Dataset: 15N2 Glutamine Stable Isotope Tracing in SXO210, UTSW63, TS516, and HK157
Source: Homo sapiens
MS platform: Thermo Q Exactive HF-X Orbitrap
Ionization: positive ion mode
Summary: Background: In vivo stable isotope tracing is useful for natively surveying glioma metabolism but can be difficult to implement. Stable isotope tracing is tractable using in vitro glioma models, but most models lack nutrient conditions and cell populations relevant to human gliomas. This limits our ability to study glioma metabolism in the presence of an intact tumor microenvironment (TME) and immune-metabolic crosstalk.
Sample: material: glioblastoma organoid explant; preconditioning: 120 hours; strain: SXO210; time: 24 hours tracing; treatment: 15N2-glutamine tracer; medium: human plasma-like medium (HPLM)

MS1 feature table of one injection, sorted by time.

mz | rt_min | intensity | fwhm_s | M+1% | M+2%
124.087 | 10.95 | 3.2e5 | 5 | - | -
122.079 | 10.99 | 9.0e4 | 32 | - | -
160.901 | 11.01 | 1.6e5 | 34 | - | -
374.902 | 11.01 | 4.5e4 | 28 | - | -
189.159 | 11.01 | 3.7e4 | 14 | - | -
165.113 | 11.01 | 3.6e4 | 36 | - | -
124.087 | 11.03 | 4.2e5 | 9 | - | -
80.948 | 11.05 | 1.9e5 | 7 | - | -
354.284 | 11.05 | 4.7e4 | 18 | - | -
98.071 | 11.09 | 1.2e5 | 5 | - | -
97.076 | 11.09 | 9.7e4 | 29 | - | -
158.922 | 11.09 | 3.5e4 | 33 | - | -
242.945 | 11.09 | 3.4e4 | 34 | - | -
118.084 | 11.11 | 5.2e4 | 12 | - | -
232.979 | 11.11 | 4.2e4 | 19 | - | -
452.879 | 11.11 | 3.8e4 | 13 | - | -
144.927 | 11.15 | 2.8e5 | 34 | - | -
225.207 | 11.15 | 6.9e4 | 11 | - | -
465.145 | 11.15 | 4.2e4 | 12 | - | -
372.103 | 11.17 | 4.9e4 | 15 | - | -
195.122 | 11.17 | 4.6e4 | 60 | - | -
155.154 | 11.17 | 3.6e4 | 8 | - | -
199.998 | 11.17 | 3.4e4 | 12 | - | -
102.066 | 11.17 | 3.2e4 | 8 | - | -
156.076 | 11.19 | 4.2e5 | 13 | - | -
124.087 | 11.19 | 3.1e5 | 5 | - | -
212.089 | 11.19 | 8.1e4 | 34 | - | -
212.089 | 11.19 | 6.6e4 | 12 | - | -
122.085 | 11.21 | 7.2e4 | 6 | - | -
351.936 | 11.21 | 4.6e4 | 9 | - | -
133.097 | 11.25 | 1.9e5 | 27 | - | -
122.057 | 11.30 | 5.8e4 | 15 | - | -
302.822 | 11.32 | 4.3e4 | 5 | - | -
284.847 | 11.32 | 3.3e4 | 8 | - | -
116.070 | 11.34 | 2.1e5 | 30 | - | -
122.084 | 11.34 | 1.3e5 | 12 | - | -
212.101 | 11.34 | 1.0e5 | 21 | - | -
212.038 | 11.34 | 4.6e4 | 22 | - | -
286.848 | 11.34 | 4.1e4 | 12 | - | -
195.122 | 11.34 | 3.6e4 | 11 | - | -
149.023 | 11.36 | 5.1e5 | 22 | - | -
124.087 | 11.36 | 4.0e5 | 14 | 6 | -
104.107 | 11.36 | 9.2e4 | 5 | - | -
136.086 | 11.36 | 7.7e4 | 15 | - | -
111.091 | 11.36 | 7.2e4 | 7 | - | -
315.078 | 11.36 | 6.0e4 | 11 | - | -
85.076 | 11.36 | 3.9e4 | 8 | - | -
333.167 | 11.36 | 3.6e4 | 7 | - | -
115.086 | 11.36 | 3.6e4 | 16 | - | -
130.097 | 11.36 | 3.5e4 | 11 | - | -
264.010 | 11.36 | 3.2e4 | 9 | - | -
146.980 | 11.48 | 2.8e5 | 5 | - | -
212.089 | 11.66 | 4.4e4 | 9 | - | -
87.092 | 11.70 | 4.2e4 | 18 | - | -
212.099 | 11.72 | 1.0e5 | 24 | - | -
225.206 | 11.72 | 6.3e4 | 9 | - | -
118.089 | 11.76 | 5.5e4 | 25 | - | -
212.099 | 11.80 | 7.3e4 | 29 | - | -
167.033 | 11.83 | 7.6e4 | 5 | - | -
212.086 | 11.83 | 3.6e4 | 12 | - | -
430.090 | 11.85 | 4.8e4 | 14 | - | -
74.096 | 11.87 | 7.2e5 | 8 | - | -
90.091 | 12.01 | 7.3e5 | 14 | - | -
114.066 | 12.03 | 5.8e5 | 7 | - | -
104.107 | 12.03 | 3.8e5 | 6 | - | -
80.948 | 12.03 | 3.6e5 | 5 | - | -
132.076 | 12.03 | 3.0e5 | 5 | - | -
96.922 | 12.03 | 2.9e5 | 5 | - | -
212.100 | 12.03 | 1.5e5 | 26 | - | -
102.034 | 12.03 | 1.5e5 | 5 | - | -
112.895 | 12.03 | 1.3e5 | 5 | - | -
349.016 | 12.03 | 1.0e5 | 8 | - | -
140.001 | 12.03 | 9.4e4 | 9 | - | -
162.112 | 12.03 | 8.4e4 | 8 | - | -
98.071 | 12.03 | 6.6e4 | 9 | - | -
98.919 | 12.03 | 5.4e4 | 7 | - | -
137.045 | 12.03 | 5.0e4 | 8 | - | -
154.004 | 12.03 | 3.8e4 | 7 | - | -
114.893 | 12.03 | 3.5e4 | 7 | - | -
140.081 | 12.03 | 3.2e4 | 7 | - | -
144.982 | 12.07 | 5.3e5 | 9 | - | -
107.089 | 12.07 | 4.4e4 | 6 | - | -
74.061 | 12.07 | 4.0e4 | 5 | - | -
232.979 | 12.07 | 3.5e4 | 15 | - | -
204.122 | 12.07 | 3.2e4 | 11 | - | -
129.065 | 12.09 | 5.5e4 | 11 | - | -
147.076 | 12.09 | 5.4e4 | 8 | - | -
372.102 | 12.09 | 5.0e4 | 15 | - | -
195.122 | 12.09 | 4.5e4 | 8 | - | -
346.008 | 12.09 | 3.9e4 | 21 | - | -
117.066 | 12.09 | 3.3e4 | 37 | - | -
224.112 | 12.09 | 3.3e4 | 14 | - | -
124.087 | 12.15 | 3.7e5 | 21 | - | -
212.153 | 12.17 | 6.0e4 | 14 | - | -
109.101 | 12.17 | 6.0e4 | 16 | - | -
433.329 | 12.22 | 4.1e4 | 11 | - | -
227.183 | 12.22 | 3.4e4 | 11 | - | -
122.078 | 12.26 | 8.8e4 | 12 | - | -
122.078 | 12.26 | 8.6e4 | 12 | - | -
310.200 | 12.26 | 8.4e4 | 16 | - | -
